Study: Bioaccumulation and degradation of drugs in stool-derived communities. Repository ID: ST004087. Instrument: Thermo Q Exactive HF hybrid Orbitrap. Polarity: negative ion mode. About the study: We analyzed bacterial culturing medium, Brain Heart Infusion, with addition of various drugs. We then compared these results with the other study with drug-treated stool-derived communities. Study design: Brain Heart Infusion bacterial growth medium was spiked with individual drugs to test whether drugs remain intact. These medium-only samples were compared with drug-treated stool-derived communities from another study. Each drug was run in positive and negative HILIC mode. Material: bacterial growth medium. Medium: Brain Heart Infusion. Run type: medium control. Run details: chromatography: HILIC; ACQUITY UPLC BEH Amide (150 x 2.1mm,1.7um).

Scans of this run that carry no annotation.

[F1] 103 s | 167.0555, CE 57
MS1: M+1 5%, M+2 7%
- VERY STRONG (>70%): 136.774, 95.061, 69.727
- STRONG (30-70%): 76.037, 55.585, 53.951, 52.130

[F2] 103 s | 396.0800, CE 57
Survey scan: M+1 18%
- VERY STRONG (>70%): 302.555, 277.513, 255.293, 159.436, 113.925, 72.620
- STRONG (30-70%): 53.608

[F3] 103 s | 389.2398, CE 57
- VERY STRONG (>70%): 194.046
- STRONG (30-70%): 150.055
- MEDIUM (10-30%): 93.034
- WEAK (<10%): 194.067, 194.025, 121.029

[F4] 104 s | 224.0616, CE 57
- VERY STRONG (>70%): 96.959
- STRONG (30-70%): 224.061
- MEDIUM (10-30%): 79.957
- WEAK (<10%): 145.099

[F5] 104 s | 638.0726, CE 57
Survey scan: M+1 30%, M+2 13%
- VERY STRONG (>70%): 443.018
- STRONG (30-70%): 244.841, 218.201, 207.241, 182.170
- MEDIUM (10-30%): 69.888

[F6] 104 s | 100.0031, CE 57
- VERY STRONG (>70%): 100.003, 98.455, 75.352, 72.992

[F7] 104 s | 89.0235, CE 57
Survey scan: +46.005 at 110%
- VERY STRONG (>70%): 89.024
- MEDIUM (10-30%): 82.389

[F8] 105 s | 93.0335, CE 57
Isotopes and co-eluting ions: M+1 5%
- VERY STRONG (>70%): 93.034
- WEAK (<10%): 57.856

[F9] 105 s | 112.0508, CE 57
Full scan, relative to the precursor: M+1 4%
- VERY STRONG (>70%): 112.051
- WEAK (<10%): 110.035, 69.008

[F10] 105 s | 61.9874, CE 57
- VERY STRONG (>70%): 61.987

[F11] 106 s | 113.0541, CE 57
- VERY STRONG (>70%): 68.995
- WEAK (<10%): 113.054

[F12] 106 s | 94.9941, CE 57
- VERY STRONG (>70%): 94.994
- MEDIUM (10-30%): 59.360, 59.054
- WEAK (<10%): 54.294

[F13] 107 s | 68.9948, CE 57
- VERY STRONG (>70%): 68.995
- WEAK (<10%): 64.918, 55.313

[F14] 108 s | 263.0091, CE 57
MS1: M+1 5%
- VERY STRONG (>70%): 183.052, 155.057
- STRONG (30-70%): 263.010
- WEAK (<10%): 112.051, 91.872

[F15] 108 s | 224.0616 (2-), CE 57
- VERY STRONG (>70%): 96.959
- STRONG (30-70%): 224.062
- WEAK (<10%): 425.296, 368.371, 351.164, 282.415, 221.758, 113.318, 79.956, 66.724, 56.367

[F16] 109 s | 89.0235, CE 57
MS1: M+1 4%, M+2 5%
- VERY STRONG (>70%): 89.024
- MEDIUM (10-30%): 70.218

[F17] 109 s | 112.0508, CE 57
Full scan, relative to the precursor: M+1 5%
- VERY STRONG (>70%): 112.051
- WEAK (<10%): 106.494, 91.724, 84.678, 67.029, 56.629

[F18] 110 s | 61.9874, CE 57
- VERY STRONG (>70%): 61.987
- WEAK (<10%): 57.193

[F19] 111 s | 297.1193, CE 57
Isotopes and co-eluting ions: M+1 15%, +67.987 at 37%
- VERY STRONG (>70%): 112.985, 68.995
- STRONG (30-70%): 292.969, 187.372, 100.188, 93.602, 62.436

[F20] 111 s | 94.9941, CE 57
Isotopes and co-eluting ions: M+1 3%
- VERY STRONG (>70%): 94.994
- MEDIUM (10-30%): 85.109, 78.146, 68.828, 59.515

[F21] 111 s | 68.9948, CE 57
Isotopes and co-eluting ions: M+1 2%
- VERY STRONG (>70%): 68.995
- WEAK (<10%): 55.572

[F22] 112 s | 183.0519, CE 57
- VERY STRONG (>70%): 96.959
- MEDIUM (10-30%): 85.040
- WEAK (<10%): 183.052, 140.046, 126.030, 113.035, 103.039, 98.035, 79.957, 58.029

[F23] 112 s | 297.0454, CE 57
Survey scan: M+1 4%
- VERY STRONG (>70%): 112.985, 68.995
- MEDIUM (10-30%): 105.324
- WEAK (<10%): 202.651, 201.184, 130.499, 130.486, 66.581, 60.115, 56.279, 53.523

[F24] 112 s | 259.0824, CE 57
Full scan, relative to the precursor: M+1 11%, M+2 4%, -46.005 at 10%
- VERY STRONG (>70%): 259.082
- MEDIUM (10-30%): 139.039, 95.854, 90.026

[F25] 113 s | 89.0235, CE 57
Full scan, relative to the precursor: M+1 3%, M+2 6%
- VERY STRONG (>70%): 89.024
- MEDIUM (10-30%): 59.494

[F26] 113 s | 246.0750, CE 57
- VERY STRONG (>70%): 96.959
- STRONG (30-70%): 246.075, 61.987
- WEAK (<10%): 242.939, 206.757, 130.054, 82.943, 79.957

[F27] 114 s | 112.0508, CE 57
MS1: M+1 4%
- VERY STRONG (>70%): 112.051
- MEDIUM (10-30%): 52.649
- WEAK (<10%): 81.459, 65.901

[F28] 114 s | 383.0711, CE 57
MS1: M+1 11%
- VERY STRONG (>70%): 112.985, 68.995
- MEDIUM (10-30%): 289.792, 57.926, 56.064

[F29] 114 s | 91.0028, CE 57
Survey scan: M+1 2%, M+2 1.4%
- VERY STRONG (>70%): 54.272

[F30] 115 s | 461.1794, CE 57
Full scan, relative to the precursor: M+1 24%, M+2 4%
- VERY STRONG (>70%): 263.104, 145.061
- STRONG (30-70%): 127.050
- MEDIUM (10-30%): 420.443, 257.054, 111.136, 104.935

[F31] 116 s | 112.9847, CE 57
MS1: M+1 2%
- VERY STRONG (>70%): 68.995
- WEAK (<10%): 112.985

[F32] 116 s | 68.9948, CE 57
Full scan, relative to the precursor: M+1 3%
- VERY STRONG (>70%): 68.995
- WEAK (<10%): 67.031, 55.042, 54.649

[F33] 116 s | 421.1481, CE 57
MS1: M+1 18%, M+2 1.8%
- VERY STRONG (>70%): 302.777, 263.103, 221.884, 162.087, 117.988, 83.866
- STRONG (30-70%): 104.931

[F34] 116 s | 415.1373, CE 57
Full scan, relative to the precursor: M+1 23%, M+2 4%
- VERY STRONG (>70%): 156.939, 118.115, 96.052, 92.916, 63.905, 54.029

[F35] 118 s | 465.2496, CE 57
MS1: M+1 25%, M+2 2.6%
- VERY STRONG (>70%): 465.248
- MEDIUM (10-30%): 419.008, 369.853, 242.890, 177.953, 133.947

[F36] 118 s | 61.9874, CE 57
- VERY STRONG (>70%): 61.987
- WEAK (<10%): 58.516, 53.606

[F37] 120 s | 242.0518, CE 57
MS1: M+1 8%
- VERY STRONG (>70%): 61.987
- MEDIUM (10-30%): 162.019, 121.474, 99.662, 92.026, 51.086

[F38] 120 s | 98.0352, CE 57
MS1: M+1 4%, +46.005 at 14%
- VERY STRONG (>70%): 98.035
- STRONG (30-70%): 80.025
- WEAK (<10%): 70.849, 65.828, 65.707, 54.635, 53.005

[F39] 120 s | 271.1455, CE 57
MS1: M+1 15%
- VERY STRONG (>70%): 271.145, 142.066
- MEDIUM (10-30%): 149.929, 104.936, 60.005

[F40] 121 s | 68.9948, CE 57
- VERY STRONG (>70%): 68.995
- WEAK (<10%): 54.743

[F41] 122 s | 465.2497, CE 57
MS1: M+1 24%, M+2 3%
- VERY STRONG (>70%): 465.248
- STRONG (30-70%): 118.462
- MEDIUM (10-30%): 159.283, 148.269, 138.699, 112.132, 102.788, 74.588, 61.366

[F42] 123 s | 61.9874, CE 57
- VERY STRONG (>70%): 61.987
- WEAK (<10%): 50.818

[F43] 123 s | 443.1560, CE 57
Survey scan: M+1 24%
- VERY STRONG (>70%): 126.217, 116.424, 70.843, 62.657

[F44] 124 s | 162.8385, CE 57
- VERY STRONG (>70%): 162.838
- MEDIUM (10-30%): 87.044
- WEAK (<10%): 145.890, 115.039, 111.924, 85.028, 83.049, 59.013

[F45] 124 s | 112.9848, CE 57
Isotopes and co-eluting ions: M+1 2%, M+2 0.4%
- VERY STRONG (>70%): 68.995
- WEAK (<10%): 112.985

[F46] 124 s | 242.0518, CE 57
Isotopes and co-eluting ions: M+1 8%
- VERY STRONG (>70%): 61.988
- MEDIUM (10-30%): 162.019, 147.968

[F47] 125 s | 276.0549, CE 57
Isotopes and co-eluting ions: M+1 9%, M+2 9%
- VERY STRONG (>70%): 162.022, 103.022, 73.011
- MEDIUM (10-30%): 276.053, 86.891

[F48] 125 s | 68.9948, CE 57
- VERY STRONG (>70%): 68.995
- WEAK (<10%): 63.239, 58.460, 58.090

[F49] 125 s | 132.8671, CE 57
- VERY STRONG (>70%): 132.867
- MEDIUM (10-30%): 71.013
- WEAK (<10%): 104.935

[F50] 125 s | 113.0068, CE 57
- VERY STRONG (>70%): 68.995

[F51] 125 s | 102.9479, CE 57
- VERY STRONG (>70%): 86.376, 74.162, 68.838, 59.013, 58.894

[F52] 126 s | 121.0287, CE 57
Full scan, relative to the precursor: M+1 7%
- VERY STRONG (>70%): 121.028
- MEDIUM (10-30%): 89.619

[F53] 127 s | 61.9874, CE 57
- VERY STRONG (>70%): 61.987

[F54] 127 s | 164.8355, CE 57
- VERY STRONG (>70%): 164.835
- STRONG (30-70%): 122.893, 121.029
- MEDIUM (10-30%): 133.040
- WEAK (<10%): 79.035

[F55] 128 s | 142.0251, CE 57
- VERY STRONG (>70%): 114.832, 69.586, 57.596

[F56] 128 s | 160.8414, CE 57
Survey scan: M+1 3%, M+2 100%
- VERY STRONG (>70%): 160.842
- WEAK (<10%): 152.092, 129.879, 57.033

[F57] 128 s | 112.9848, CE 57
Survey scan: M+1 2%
- VERY STRONG (>70%): 68.995
- WEAK (<10%): 112.985

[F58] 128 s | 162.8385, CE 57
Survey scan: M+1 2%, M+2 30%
- VERY STRONG (>70%): 162.838
- WEAK (<10%): 81.917, 67.957, 50.978

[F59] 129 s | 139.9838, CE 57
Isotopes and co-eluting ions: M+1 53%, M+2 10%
- VERY STRONG (>70%): 95.934
- STRONG (30-70%): 139.984
- MEDIUM (10-30%): 122.873, 61.088, 52.905
- WEAK (<10%): 84.005

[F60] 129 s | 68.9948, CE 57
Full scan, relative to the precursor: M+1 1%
- VERY STRONG (>70%): 68.995

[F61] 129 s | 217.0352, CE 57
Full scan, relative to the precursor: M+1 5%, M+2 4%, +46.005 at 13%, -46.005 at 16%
- VERY STRONG (>70%): 175.024, 115.003
- STRONG (30-70%): 217.035, 189.183, 115.151

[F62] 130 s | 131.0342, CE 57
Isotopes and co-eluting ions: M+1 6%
- VERY STRONG (>70%): 57.034
- STRONG (30-70%): 79.100

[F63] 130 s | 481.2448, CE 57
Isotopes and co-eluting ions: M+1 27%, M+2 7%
- VERY STRONG (>70%): 481.246
- STRONG (30-70%): 340.093, 299.294, 78.026
